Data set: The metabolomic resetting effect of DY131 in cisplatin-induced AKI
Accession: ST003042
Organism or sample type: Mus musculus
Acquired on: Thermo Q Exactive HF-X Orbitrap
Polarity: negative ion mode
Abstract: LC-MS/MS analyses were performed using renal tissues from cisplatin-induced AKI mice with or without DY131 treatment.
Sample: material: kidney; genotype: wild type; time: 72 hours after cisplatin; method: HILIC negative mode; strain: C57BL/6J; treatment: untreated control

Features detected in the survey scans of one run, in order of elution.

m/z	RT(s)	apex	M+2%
253.217	7	2.0e4	-
310.174	8	3.2e4	-
170.056	10	1.7e4	-
128.900	11	2.1e4	-
210.008	11	1.5e4	-
87.044	13	1.2e5	-
197.993	13	1.6e4	-
211.081	13	1.4e4	-
201.024	14	2.2e4	-
92.024	14	2.0e4	-
160.039	14	1.9e4	-
191.107	15	1.4e4	-
351.220	16	2.4e4	-
196.083	16	1.9e4	-
100.003	17	2.5e4	-
241.059	18	2.3e5	-
242.103	18	2.4e4	-
241.216	21	2.2e4	-
168.102	21	1.7e4	-
261.007	28	2.2e5	-
797.635	31	1.6e5	-
734.475	31	1.4e5	-
105.959	31	8.2e4	-
786.506	32	1.7e5	-
138.969	32	1.3e5	-
827.617	32	1.2e5	-
207.993	33	1.6e5	-
115.920	33	1.4e5	-
91.029	34	2.4e5	-
130.943	34	1.8e5	-
156.990	34	1.3e5	-
82.953	34	1.2e5	-
179.037	34	1.1e5	-
451.089	36	1.7e5	-
143.107	36	1.3e5	-
105.018	37	1.5e5	-
163.017	37	1.7e5	-
335.079	40	1.6e5	-
176.034	41	8.1e4	-
121.971	42	1.2e5	-
103.039	42	6.8e4	-
325.183	43	2.2e5	-
127.014	43	1.5e5	-
179.037	43	1.1e5	-
377.236	44	2.1e5	-
141.964	44	1.5e5	-
156.990	44	1.1e5	-
161.045	44	1.1e5	-
399.274	45	1.9e5	-
375.220	45	1.6e5	-
482.120	45	1.2e5	-
297.152	45	1.8e5	-
166.992	45	1.6e5	-
451.090	45	1.2e5	-
445.258	45	1.0e5	-
126.030	45	9.7e4	-
237.185	46	2.0e5	-
403.269	46	1.2e5	-
235.936	47	2.3e5	-
139.937	47	1.7e5	-
189.033	47	1.7e5	-
167.978	47	1.6e5	-
242.012	47	1.6e5	-
155.960	47	1.3e5	-
496.247	47	1.1e5	-
213.185	48	1.9e5	-
149.985	48	1.0e5	-
476.278	48	1.0e5	-
109.941	48	9.1e4	-
135.044	49	1.2e5	-
116.034	49	1.2e5	-
188.019	50	1.4e5	-
164.985	50	7.5e4	-
191.055	50	5.4e4	-
183.138	51	8.6e4	-
155.107	51	7.7e4	-
264.000	51	7.6e4	-
84.008	51	4.7e4	-
81.952	51	3.6e4	-
225.007	52	1.7e5	-
169.122	52	1.1e5	-
736.493	52	8.1e4	-
179.996	52	8.0e4	-
94.029	52	4.3e4	-
448.246	52	4.0e4	-
72.008	53	2.4e4	-
351.963	54	5.0e4	-
233.154	54	3.3e4	-
737.474	55	7.3e4	-
338.981	55	7.0e4	-
349.962	55	4.5e4	-
109.051	55	1.9e5	-
136.942	55	1.8e5	-
144.029	55	1.6e5	-
845.610	55	1.2e5	-
172.024	55	9.1e4	-
838.559	55	7.8e4	-
204.050	55	5.3e4	-
93.008	55	2.8e4	-
83.024	56	1.8e5	-
293.063	56	1.6e5	-
178.050	56	6.2e4	-
206.154	56	6.0e4	-
208.983	56	3.8e4	-
193.008	56	3.2e4	-
384.258	57	9.4e4	-
243.992	58	2.2e5	-
167.978	58	4.5e4	-
814.561	59	4.9e4	-
191.019	59	3.7e4	-
627.500	60	2.2e5	-
807.516	60	1.5e5	-
755.487	60	1.4e5	-
236.105	60	1.4e5	-
163.039	60	1.2e5	-
299.258	60	1.1e5	-
482.120	60	1.1e5	-
392.174	60	1.1e5	-
161.045	60	1.0e5	-
408.169	60	9.1e4	-
216.014	60	5.9e4	-
213.149	60	4.7e4	-
736.492	61	2.1e5	-
271.227	61	1.9e5	-
256.065	61	1.4e5	-
295.227	61	1.3e5	-
154.036	61	1.2e5	-
760.492	61	1.1e5	-
165.091	61	8.7e4	-
194.012	61	8.6e4	-
127.002	61	7.1e4	-
787.511	61	6.4e4	-
187.097	61	3.8e4	-
164.034	62	2.4e5	-
269.212	62	1.1e5	-
368.263	62	9.0e4	-
150.022	62	8.5e4	-
100.003	62	7.5e4	-
267.196	62	5.3e4	-
874.597	63	1.4e5	-
239.165	63	1.4e5	-
185.117	63	1.3e5	-
228.033	63	1.2e5	-
277.122	63	1.2e5	-
294.207	63	9.2e4	-
354.246	63	8.0e4	-
112.050	64	2.1e5	-
719.488	64	1.3e5	-
751.546	64	6.0e4	-
890.591	65	2.0e5	-
848.581	65	1.3e5	-
220.046	65	1.1e5	-
229.944	65	4.8e4	-
199.133	65	3.5e4	-
792.580	65	2.4e5	-
869.609	65	2.0e5	-
254.049	65	1.9e5	-
888.576	65	1.7e5	-
875.599	65	1.2e5	-
824.581	65	8.3e4	-
826.595	65	6.9e4	-
183.022	66	4.6e4	-
201.025	66	3.8e4	-
159.065	68	7.4e4	-
223.081	68	7.4e4	-
162.055	68	3.0e4	-
110.043	69	5.3e4	-
153.980	69	4.9e4	-
714.507	69	4.6e4	-
197.989	70	4.4e4	-
109.941	71	6.1e4	-
849.583	71	5.4e4	-
202.050	71	5.1e4	-
224.911	72	1.6e5	-
320.081	72	9.3e4	-
86.024	73	1.1e5	-
229.028	73	6.0e4	-
236.059	73	5.6e4	-
123.350	73	4.1e4	-
199.169	73	3.3e4	-
254.176	73	2.2e4	-
161.008	74	2.3e5	-
206.048	74	1.6e5	-
174.016	74	1.1e5	-
247.003	74	1.1e5	-
132.995	74	6.2e4	-
71.013	74	1.0e5	-
144.065	74	7.8e4	-
451.089	74	4.1e4	-
121.991	75	1.0e5	-
127.002	75	6.8e4	-
90.027	75	4.3e4	-
183.102	75	4.2e4	-
211.071	77	2.2e5	-
482.120	77	6.0e4	-
149.986	77	4.5e4	-
507.272	77	4.2e4	-
482.987	78	1.2e5	-
156.990	78	7.7e4	-
202.995	78	6.5e4	-
160.039	78	5.6e4	-
213.149	78	4.4e4	-
103.980	78	4.4e4	-
159.029	79	2.4e5	-
348.941	79	1.5e5	-
484.984	79	1.2e5	-
724.523	79	7.4e4	-
312.964	79	7.3e4	-
351.976	79	7.1e4	-
312.171	79	6.2e4	-
84.008	80	5.4e4	-
238.075	81	8.7e4	-
424.991	82	2.1e5	-
902.603	83	2.2e5	-
344.946	83	2.1e5	-
110.698	83	2.1e5	-
889.578	83	8.3e4	-
920.609	83	6.1e4	-
93.008	83	4.7e4	-
218.030	83	4.5e4	-
179.996	83	1.2e5	-
289.067	83	1.0e5	-
557.287	83	6.7e4	-
158.910	85	4.1e4	-
92.024	86	6.0e4	-
228.990	86	3.8e4	-
166.050	88	1.8e5	-
891.593	88	7.7e4	-
824.578	88	6.9e4	-
278.106	88	6.1e4	-
869.609	89	1.7e5	-
179.055	89	1.4e5	-
848.582	89	8.0e4	-
127.002	89	5.6e4	-
409.081	89	5.1e4	-
153.066	89	4.7e4	-
110.043	90	4.2e4	-
826.595	91	5.9e4	-
201.024	91	2.9e4	-
91.029	91	2.5e4	-
107.035	92	5.4e4	-
136.942	92	1.5e5	-
893.611	92	1.3e5	-
206.154	92	4.8e4	-
451.090	92	4.7e4	-
72.008	92	3.5e4	-
236.105	93	4.0e4	-
296.081	94	2.4e5	-
178.050	95	1.7e5	-
556.275	95	1.7e5	-
152.985	95	1.2e5	-
121.991	95	1.1e5	-
277.059	95	7.6e4	-
894.617	95	7.2e4	-
531.272	95	6.9e4	-
222.043	95	4.5e4	-
508.275	95	4.3e4	-
127.014	96	6.9e4	-
218.030	96	3.2e4	-
483.754	96	2.4e4	-
279.232	97	2.0e5	-
256.236	97	1.3e5	-
138.969	97	1.2e5	-
154.036	97	1.1e5	-
303.233	97	8.6e4	-
128.034	98	2.2e5	-
175.024	98	2.0e5	-
509.289	98	1.6e5	-
125.928	98	1.4e5	-
327.181	98	1.3e5	-
144.029	98	1.2e5	-
293.175	98	1.1e5	-
253.217	98	6.8e4	-
105.018	98	6.4e4	-
103.980	98	5.2e4	-
209.045	98	4.6e4	-
715.511	98	4.4e4	-
208.008	98	4.3e4	-
700.527	98	3.9e4	-
251.016	99	1.6e5	-
297.152	99	1.6e5	-
188.071	99	1.5e5	-
869.609	99	1.5e5	-
351.056	99	1.2e5	-
139.937	99	9.6e4	-
116.034	99	8.7e4	-
162.019	99	5.9e4	-
227.201	99	4.5e4	-
213.016	100	1.5e5	-
507.271	100	1.4e5	-
219.014	100	5.4e4	-
557.286	100	5.1e4	-
409.272	100	3.5e4	-
281.051	101	9.3e4	-
215.013	101	6.6e4	-
84.008	101	6.2e4	-
192.032	101	4.5e4	-
239.077	103	3.6e4	-
78.918	103	3.3e4	-
131.994	104	1.5e5	-
272.060	104	5.7e4	-
130.022	104	5.2e4	-
216.014	104	3.5e4	-
90.027	105	3.0e4	-
169.086	106	2.2e4	-
149.985	107	4.8e4	-
313.086	107	3.8e4	-
170.008	107	3.6e4	-
228.990	107	3.6e4	-
838.560	108	8.0e4	-
826.594	108	6.3e4	-
185.117	108	3.7e4	-
172.105	108	3.4e4	-
166.993	109	1.4e5	-
329.030	109	8.3e4	-
194.012	109	3.9e4	-
186.059	109	3.5e4	-
331.077	109	3.3e4	-
870.615	110	5.9e4	-
820.598	111	5.2e4	-
263.043	111	4.9e4	-
824.575	111	4.0e4	-
852.602	112	1.6e5	-
184.060	112	1.1e5	-
822.565	112	9.3e4	-
170.996	112	7.6e4	-
199.169	112	5.0e4	-
278.987	112	3.4e4	-
133.049	113	8.0e4	-
94.029	113	7.5e4	-
279.101	113	5.9e4	-
219.175	113	3.4e4	-
93.008	114	5.3e4	-
339.199	114	4.6e4	-
187.036	115	1.5e5	-
531.273	115	2.9e4	-
760.493	116	7.9e4	-
827.598	116	4.0e4	-
81.952	116	3.3e4	-
174.011	116	2.9e4	-
186.058	117	3.1e4	-
211.133	117	2.4e4	-
225.149	118	7.7e4	-
97.039	118	7.5e4	-
238.144	118	3.7e4	-
870.618	119	7.1e4	-
253.217	119	3.1e4	-
265.074	119	2.6e4	-
112.050	120	2.0e5	-
179.034	120	1.1e5	-
135.044	120	8.7e4	-
130.930	120	2.7e4	-
91.029	120	2.5e4	-
349.997	120	2.4e4	-
195.087	121	6.1e4	-
412.015	121	3.6e4	-
410.018	121	3.0e4	-
769.549	121	6.0e4	-
109.941	121	5.5e4	-
180.033	122	2.3e5	-
826.594	122	5.0e4	-
228.990	122	3.8e4	-
393.049	122	3.6e4	-
737.497	123	7.7e4	-
149.968	123	7.7e4	-
210.149	123	4.9e4	-
165.055	124	1.0e5	-
230.121	124	6.4e4	-
126.030	125	9.1e4	-
157.122	126	1.5e5	-
186.076	126	2.4e4	-
249.153	126	2.4e4	-
213.112	127	5.4e4	-
233.154	127	4.2e4	-
72.008	129	3.9e4	-
843.594	131	1.9e5	-
124.006	131	1.3e5	-
165.018	131	9.6e4	-
160.024	131	5.3e4	-
204.069	131	2.2e5	-
173.117	131	1.7e5	-
294.208	131	5.4e4	-
93.972	133	2.2e5	-
172.035	133	1.5e5	-
215.041	133	8.6e4	-
209.066	133	4.2e4	-
254.176	133	4.1e4	-
820.600	134	9.9e4	-
110.024	134	5.2e4	-
326.187	134	4.7e4	-
170.081	134	4.6e4	-
284.267	134	3.4e4	-
80.964	135	1.3e5	-
92.024	135	4.2e4	-
261.025	136	5.6e4	-
312.171	136	5.5e4	-
279.035	137	6.7e4	-
251.115	137	4.8e4	-
208.984	137	3.8e4	-
249.062	137	3.5e4	-
